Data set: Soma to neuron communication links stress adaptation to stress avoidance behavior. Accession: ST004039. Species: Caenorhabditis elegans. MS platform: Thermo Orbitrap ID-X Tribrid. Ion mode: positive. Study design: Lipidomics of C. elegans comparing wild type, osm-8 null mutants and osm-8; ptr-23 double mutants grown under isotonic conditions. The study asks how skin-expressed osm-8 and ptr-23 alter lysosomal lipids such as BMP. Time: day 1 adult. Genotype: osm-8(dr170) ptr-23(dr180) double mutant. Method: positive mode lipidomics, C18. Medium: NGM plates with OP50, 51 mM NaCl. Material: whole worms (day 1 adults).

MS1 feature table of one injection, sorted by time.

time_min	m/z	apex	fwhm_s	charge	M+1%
0.92	444.3313	1.6e5	11	-	-
0.92	360.2743	1.5e5	9	-	-
0.92	388.2329	1.5e5	15	-	-
0.95	434.7796	1.2e6	9	2	56
0.95	598.3734	6.6e5	6	-	-
0.95	868.5523	6.4e5	6	1	43
0.95	288.2531	6.4e5	11	-	-
0.95	379.2701	3.9e5	9	-	-
0.95	634.2941	3.6e5	6	-	-
0.95	299.1852	3.3e5	15	-	-
0.95	264.1956	3.0e5	21	-	-
0.95	730.4422	3.0e5	6	-	-
0.95	311.1850	2.6e5	15	-	-
0.95	299.2215	2.6e5	11	-	-
0.95	284.2218	2.5e5	23	-	-
0.95	313.2007	2.3e5	35	-	-
0.95	438.2608	2.2e5	11	-	-
0.95	307.1899	1.7e5	9	-	-
0.95	370.2586	1.7e5	14	-	-
0.95	374.2899	1.6e5	8	-	-
0.95	376.2684	1.5e5	17	-	-
0.95	650.4116	1.5e5	6	-	-
0.98	255.1953	8.7e5	15	-	-
0.98	279.0931	7.0e5	8	-	-
0.98	698.3893	5.5e5	11	1	28
0.98	262.2011	4.6e5	9	-	-
0.98	359.2063	3.4e5	11	-	-
0.98	311.2214	3.2e5	26	-	-
0.98	267.1590	3.0e5	18	-	-
0.98	428.2272	2.8e5	6	-	-
0.98	450.2694	2.7e5	27	-	-
0.98	269.1380	2.2e5	9	-	-
0.98	339.2163	1.8e5	9	-	-
0.98	434.2743	1.7e5	15	-	-
0.98	342.3000	1.7e5	12	-	-
0.98	485.2572	1.6e5	21	-	-
1.00	287.1751	1.8e6	9	1	19
1.00	701.3793	1.3e6	11	1	45
1.00	574.2854	1.2e6	8	1	33
1.00	621.3719	7.3e5	11	-	-
1.00	467.2499	5.9e5	9	-	-
1.00	368.3521	4.7e5	12	-	-
1.00	297.2059	3.9e5	21	-	-
1.00	300.2531	3.8e5	17	-	-
1.00	330.2636	3.7e5	8	-	-
1.00	325.2371	3.6e5	41	-	-
1.00	336.5678	3.1e5	11	-	-
1.00	301.1645	2.7e5	160	-	-
1.00	350.2171	2.2e5	21	-	-
1.00	265.1798	2.2e5	20	-	-
1.00	416.3004	1.9e5	12	-	-
1.00	341.2320	1.7e5	37	-	-
1.00	400.3053	1.7e5	14	-	-
1.03	419.3012	6.1e5	6	-	-
1.03	269.2109	4.6e5	20	-	-
1.03	281.2109	4.6e5	38	-	-
1.03	328.2845	4.1e5	8	-	-
1.03	257.2110	3.8e5	12	-	-
1.03	335.2580	2.4e5	49	-	-
1.03	317.1356	1.7e5	8	-	-
1.03	436.2539	1.6e5	15	-	-
1.03	356.3157	1.6e5	9	-	-
1.05	477.3796	1.5e6	11	1	32
1.05	838.5418	1.2e6	11	1	60
1.05	434.3117	7.0e5	9	-	-
1.05	324.3260	4.0e5	8	-	-
1.05	699.4072	3.7e5	12	-	-
1.05	416.2641	3.3e5	9	-	-
1.05	257.1382	3.1e5	14	-	-
1.05	457.2949	2.7e5	17	-	-
1.05	353.2319	2.6e5	14	-	-
1.05	283.1538	2.5e5	17	-	-
1.05	344.2066	2.2e5	21	-	-
1.05	448.2906	2.0e5	17	-	-
1.05	376.1963	1.7e5	12	-	-
1.08	504.3478	1.6e6	12	2	45
1.08	277.1432	1.1e6	12	-	-
1.08	432.2223	1.0e6	5	-	-
1.08	452.2254	7.3e5	11	-	-
1.08	398.2408	6.8e5	9	-	-
1.08	299.1210	3.9e5	6	-	-
1.08	435.3329	3.1e5	9	-	-
1.08	374.2172	3.0e5	373	-	-
1.08	266.1497	2.7e5	8	-	-
1.08	335.2210	1.9e5	23	-	-
1.08	357.0489	1.9e5	9	-	-
1.08	476.2750	1.5e5	18	-	-
1.10	502.2644	7.6e5	9	-	-
1.10	812.4452	5.0e5	9	-	-
1.10	289.1908	4.5e5	12	-	-
1.10	460.2473	3.7e5	20	-	-
1.10	279.2317	3.1e5	43	-	-
1.10	449.3479	2.5e5	8	-	-
1.10	263.1276	1.8e5	28	-	-
1.13	340.2480	7.2e5	8	-	-
1.13	501.2955	6.9e5	20	-	-
1.13	453.2089	5.0e5	12	-	-
1.13	818.3593	3.8e5	11	-	-
1.13	507.2195	3.7e5	9	-	-
1.13	520.2746	3.2e5	11	-	-
1.13	672.3501	3.2e5	15	-	-
1.13	912.5784	3.2e5	17	-	-
1.13	513.1796	3.1e5	14	-	-
1.13	323.2215	2.6e5	65	-	-
1.13	508.2844	2.4e5	9	-	-
1.13	351.2526	1.9e5	15	-	-
1.15	432.2521	1.8e6	12	-	-
1.15	448.2534	1.7e6	11	1	24
1.15	446.2534	1.2e6	20	1	43
1.15	277.1068	5.8e5	15	-	-
1.15	297.1330	5.0e5	17	-	-
1.15	290.2112	4.7e5	11	-	-
1.15	415.2455	4.4e5	12	-	-
1.15	486.2848	4.2e5	12	-	-
1.15	358.2219	3.4e5	11	-	-
1.15	926.5936	3.3e5	15	-	-
1.15	483.2482	3.2e5	15	-	-
1.15	728.3764	2.7e5	14	-	-
1.15	339.2528	2.5e5	62	-	-
1.15	448.2331	2.1e5	17	-	-
1.15	346.2586	1.6e5	24	-	-
1.18	250.1184	1.5e6	8	1	15
1.18	463.8010	8.6e5	12	2	50
1.18	531.1521	7.0e5	15	-	-
1.18	467.3476	6.5e5	14	-	-
1.18	472.2688	5.8e5	11	-	-
1.18	703.3950	4.6e5	12	-	-
1.18	446.2376	4.4e5	8	-	-
1.18	476.2641	4.0e5	17	-	-
1.18	415.4395	3.6e5	12	-	-
1.18	530.3434	3.5e5	8	-	-
1.18	408.2226	3.1e5	172	-	-
1.18	414.9838	2.7e5	12	-	-
1.18	367.2475	2.4e5	32	-	-
1.18	432.4795	2.4e5	11	-	-
1.18	431.9965	1.9e5	9	-	-
1.18	656.3556	1.7e5	14	-	-
1.21	507.2810	1.3e6	9	-	-
1.21	415.1873	1.1e6	9	-	-
1.21	432.2123	7.4e5	12	-	-
1.21	269.1744	6.0e5	15	-	-
1.21	435.1982	4.8e5	12	-	-
1.21	458.2749	4.5e5	15	-	-
1.21	341.1956	3.6e5	37	-	-
1.21	309.2059	3.3e5	31	-	-
1.21	490.3064	2.8e5	20	-	-
1.21	502.2992	2.3e5	11	-	-
1.23	314.3051	1.4e6	5	-	-
1.23	545.3218	8.3e5	21	1	54
1.23	279.1225	6.4e5	14	-	-
1.23	268.2269	5.5e5	9	-	-
1.23	757.4474	4.6e5	17	-	-
1.23	818.4235	4.0e5	11	-	-
1.23	293.2474	3.2e5	27	-	-
1.23	502.2792	2.6e5	31	-	-
1.26	513.8089	6.7e5	17	-	-
1.26	334.2374	4.3e5	5	-	-
1.26	431.2058	2.8e5	21	-	-
1.26	254.2112	2.4e5	9	-	-
1.26	353.2685	2.1e5	32	-	-
1.26	265.1798	1.6e5	23	-	-
1.28	283.1902	5.8e5	17	-	-
1.28	283.2265	4.5e5	28	-	-
1.28	397.7976	3.5e5	12	-	-
1.28	313.2372	2.6e5	20	-	-
1.28	598.8839	2.6e5	15	-	-
1.28	412.3420	2.3e5	26	-	-
1.28	386.2537	2.1e5	55	-	-
1.28	299.1490	1.6e5	55	-	-
1.31	266.2477	1.1e6	8	-	-
1.31	438.2611	1.1e6	8	1	24
1.31	307.2266	7.0e5	12	-	-
1.31	474.2969	5.2e5	12	-	-
1.31	548.8758	2.1e5	18	-	-
1.31	353.2316	2.0e5	23	-	-
1.31	344.2431	1.8e5	50	-	-
1.33	404.2195	7.3e5	11	1	22
1.33	409.1747	6.8e5	8	-	-
1.33	321.2423	3.6e5	12	-	-
1.33	289.2161	3.1e5	12	-	-
1.33	445.2461	3.0e5	8	-	-
1.33	327.2066	2.9e5	14	-	-
1.33	270.2426	2.9e5	9	-	-
1.33	261.1848	1.8e5	12	-	-
1.33	490.2911	1.7e5	6	-	-
1.33	284.2582	1.6e5	6	-	-
1.33	365.2685	1.5e5	43	-	-
1.36	743.4322	8.3e5	8	1	45
1.36	370.2950	4.5e5	11	1	28
1.36	641.4368	4.2e5	9	1	47
1.36	429.2270	3.5e5	15	-	-
1.36	1026.6103	3.2e5	21	1	57
1.36	504.2798	2.7e5	11	-	-
1.36	500.2772	2.2e5	6	-	-
1.36	372.2744	1.7e5	50	-	-
1.36	426.3578	1.7e5	38	-	-
1.36	337.2371	1.6e5	35	-	-
1.36	514.8119	1.6e5	6	-	-
1.38	265.2161	4.3e5	29	-	-
1.38	430.2698	2.8e5	11	-	-
1.38	611.3897	2.8e5	9	-	-
1.38	628.2960	2.2e5	9	-	-
1.38	474.2489	2.0e5	12	-	-
1.38	342.3001	2.0e5	18	-	-
1.38	457.2217	1.8e5	9	-	-
1.38	386.2901	1.6e5	49	-	-
1.38	426.2616	1.6e5	6	-	-
1.41	304.2998	1.4e6	11	1	24
1.41	297.2423	3.7e5	67	-	-
1.41	325.2736	3.4e5	49	-	-
1.41	546.2695	2.9e5	11	-	-
1.41	426.3214	1.9e5	17	-	-
1.41	311.1853	1.9e5	169	-	-
1.41	364.1884	1.9e5	8	-	-
1.41	574.3007	1.8e5	8	-	-
1.43	358.2951	2.8e5	17	-	-
1.43	476.2766	2.8e5	8	-	-
1.43	358.2587	1.9e5	40	-	-
1.46	388.2416	5.1e5	12	1	28
1.46	466.2924	2.8e5	9	-	-
1.46	368.3158	2.5e5	17	-	-
1.48	503.3245	1.6e6	9	1	29
1.48	567.3637	1.2e6	11	1	34
1.48	1051.7148	1.1e6	12	1	64
1.48	625.4420	9.4e5	8	1	39
1.48	354.2850	5.2e5	11	-	-
1.48	307.2631	4.8e5	23	1	19
1.48	351.2432	4.6e5	12	3	39
1.48	295.2267	3.2e5	79	-	-
1.48	269.1386	1.6e5	239	-	-
1.48	372.2381	1.6e5	40	-	-
1.51	516.3081	9.6e5	11	1	28
1.51	584.3062	4.9e5	9	1	33
1.51	309.2423	4.6e5	30	-	-
1.51	561.2304	4.5e5	9	1	26
1.51	564.3378	2.6e5	17	-	-
1.51	322.1859	2.5e5	318	-	-
1.51	294.8610	2.0e5	26	-	-
1.51	714.3977	1.9e5	27	1	46
1.51	272.1492	1.9e5	377	-	-
1.51	409.3311	1.7e5	33	-	-
1.51	443.2921	1.7e5	29	-	-
1.51	626.3539	1.7e5	11	-	-
1.51	309.2787	1.5e5	30	-	-
1.54	334.1859	7.6e5	324	-	-
1.54	452.2770	4.1e5	8	-	-
1.54	576.3690	3.3e5	20	2	76
1.54	311.2580	2.9e5	29	-	-
1.54	280.2634	2.5e5	8	-	-
1.54	360.2017	2.2e5	144	-	-
1.54	257.1383	1.9e5	58	-	-
1.54	341.1569	1.9e5	121	-	-
1.54	656.3558	1.8e5	18	-	-
1.54	496.3023	1.7e5	8	-	-
1.54	523.3123	1.5e5	14	-	-
1.56	302.1961	3.4e5	59	-	-
1.56	613.4059	2.3e5	8	-	-
1.56	422.2747	1.7e5	47	-	-
1.59	408.2590	3.3e5	52	-	-
1.59	364.1965	2.0e5	143	-	-
1.59	406.2797	1.8e5	47	-	-
1.61	318.1910	8.7e5	149	-	-
1.61	251.2005	7.0e5	14	1	22
1.61	374.2536	2.5e5	44	-	-
1.61	255.1228	2.1e5	199	-	-
1.61	329.1569	1.9e5	114	-	-
1.61	394.2434	1.8e5	55	-	-
1.64	448.2904	3.2e5	47	-	-
1.64	267.1591	2.7e5	319	-	-
1.64	253.2161	2.1e5	56	-	-
1.64	478.3010	2.0e5	50	-	-
1.64	271.1540	1.8e5	155	-	-
1.64	474.3060	1.7e5	39	-	-
1.64	430.2797	1.7e5	46	-	-
1.64	311.1462	1.6e5	49	-	-
1.66	489.2094	1.5e6	9	1	28
1.66	395.2062	1.1e6	9	1	23
1.66	554.3321	9.0e5	11	1	31
1.66	696.3869	6.2e5	23	1	41
1.66	266.1499	4.4e5	11	-	-
1.66	492.3076	3.3e5	12	1	38
1.66	510.2696	3.1e5	9	-	-
1.66	711.4064	3.0e5	17	1	46
1.66	568.3479	2.6e5	9	-	-
1.66	283.1541	2.3e5	149	-	-
1.66	505.1834	1.9e5	9	-	-
1.66	526.3002	1.7e5	15	-	-
1.69	467.2274	8.9e5	12	1	25
1.69	525.2805	4.9e5	9	1	38
1.69	388.2329	2.5e5	59	-	-
1.69	466.2431	1.7e5	8	-	-
1.69	321.2788	1.6e5	24	-	-
1.71	857.4641	3.9e5	9	1	45
1.71	430.9605	2.7e5	27	-	-
1.71	416.2642	2.4e5	40	-	-
1.71	442.2580	2.1e5	15	-	-
1.71	414.2268	1.8e5	12	-	-
1.71	294.2064	1.8e5	18	-	-
1.71	346.1859	1.5e5	53	-	-
1.74	446.3263	1.4e6	11	1	30
1.74	384.3108	1.3e6	11	1	27
1.74	256.2271	5.6e5	12	-	-
1.74	388.2416	3.8e5	11	-	-
1.74	436.2539	3.5e5	146	-	-
1.74	384.3471	2.2e5	21	-	-
1.74	491.2874	2.0e5	15	-	-
1.74	492.2801	2.0e5	313	-	-
1.74	251.1280	1.9e5	33	-	-
1.74	938.5019	1.9e5	50	-	-
1.74	402.2849	1.8e5	50	-	-
1.74	376.1966	1.8e5	141	-	-
1.74	305.2474	1.8e5	38	-	-
1.76	323.2580	8.7e5	21	1	21
1.76	298.3468	6.6e5	11	1	21
1.76	330.1911	1.8e5	56	-	-
1.76	378.2484	1.7e5	49	-	-
1.79	433.1775	1.1e6	15	1	29
1.79	478.2354	1.0e6	9	1	30
1.79	450.2041	5.1e5	14	-	-
1.79	491.2308	2.9e5	9	-	-
1.79	367.3206	2.8e5	14	-	-
1.79	452.2012	1.5e5	11	-	-
1.81	503.3246	1.4e6	9	1	28
1.81	472.2903	1.0e6	12	1	23
1.81	267.2318	7.2e5	15	1	19
1.81	348.2016	3.3e5	149	-	-
1.81	418.2434	3.3e5	144	-	-
1.81	522.2590	2.7e5	8	-	-
1.81	904.5502	2.3e5	15	1	54
1.81	728.4128	1.9e5	21	-	-
1.81	572.4368	1.8e5	17	-	-
1.81	327.1413	1.5e5	117	-	-
1.81	954.4972	1.5e5	70	1	54
1.84	480.3083	1.6e6	11	1	24
1.84	564.3060	1.1e6	12	1	33
1.84	334.2223	3.3e5	49	-	-
1.84	422.3264	3.0e5	12	-	-
1.84	304.1754	2.9e5	146	-	-
1.84	274.2740	2.5e5	23	-	-
1.86	372.3108	3.8e5	11	1	28
1.86	491.7962	2.2e5	11	2	38
1.86	528.4105	2.0e5	17	-	-
1.86	678.3764	2.0e5	21	-	-
1.89	640.3608	1.7e6	21	1	39
1.89	561.3638	1.5e6	14	2	66
1.89	362.2172	9.4e5	319	-	-
1.89	1122.7236	4.1e5	15	1	36
1.91	378.2121	1.2e6	322	-	-
1.91	922.5065	3.0e5	80	-	-
1.91	431.2949	2.4e5	27	3	48
1.91	646.9406	2.1e5	24	-	-
1.91	484.3841	2.0e5	15	-	-
1.91	352.1965	1.8e5	143	-	-
1.94	357.2146	8.4e5	9	2	31
1.94	735.4037	7.3e5	9	1	32
1.94	645.9372	6.1e5	17	2	76
1.94	286.2740	5.4e5	14	-	-
1.94	440.3581	2.3e5	17	-	-
1.94	742.4765	2.1e5	11	-	-
1.97	476.2767	6.7e5	9	1	28
1.97	268.2634	5.0e5	9	1	23
1.97	438.2612	2.7e5	6	-	-
1.97	396.3318	2.5e5	14	-	-
1.97	540.3062	2.5e5	12	-	-
1.97	313.1434	2.3e5	8	-	-
1.97	294.2427	2.2e5	15	-	-
1.97	530.3233	1.7e5	18	-	-
1.99	567.3638	1.1e6	12	1	34
1.99	654.3763	2.6e5	21	1	47
1.99	486.2121	2.5e5	15	1	36
1.99	598.3822	2.5e5	14	-	-
1.99	464.2765	1.8e5	9	-	-
2.02	468.3083	1.7e6	11	1	25
2.02	267.1719	1.0e6	12	1	14
2.02	506.3235	6.7e5	11	1	23
2.02	1121.7205	5.5e5	15	-	-
2.02	269.2474	4.7e5	17	1	17
2.02	328.2036	4.3e5	12	-	-
2.02	286.1566	2.9e5	11	-	-
2.02	736.4188	2.4e5	15	-	-
2.02	335.2791	2.3e5	14	-	-
2.02	528.2718	2.1e5	8	-	-
2.02	373.2615	1.9e5	9	-	-
2.02	503.1139	1.7e5	11	-	-
2.04	334.1779	5.8e5	12	1	20
2.04	291.2529	3.5e5	14	-	-
2.04	281.1656	2.3e5	6	-	-
2.07	616.3605	4.3e5	21	1	36
2.07	398.3264	4.3e5	11	1	24
2.07	668.3925	3.3e5	23	1	35
2.09	448.3419	2.5e5	11	-	-
2.09	279.1688	1.8e5	15	-	-
2.12	682.3712	4.9e5	17	1	36
2.12	666.3767	3.6e5	18	1	40
2.12	906.5119	2.7e5	102	-	-
2.12	605.3898	2.1e5	41	-	-
2.12	377.1270	1.8e5	12	-	-
2.12	279.1478	1.5e5	11	-	-
2.14	426.2615	6.0e5	8	-	-
2.14	798.3906	1.6e5	6	-	-
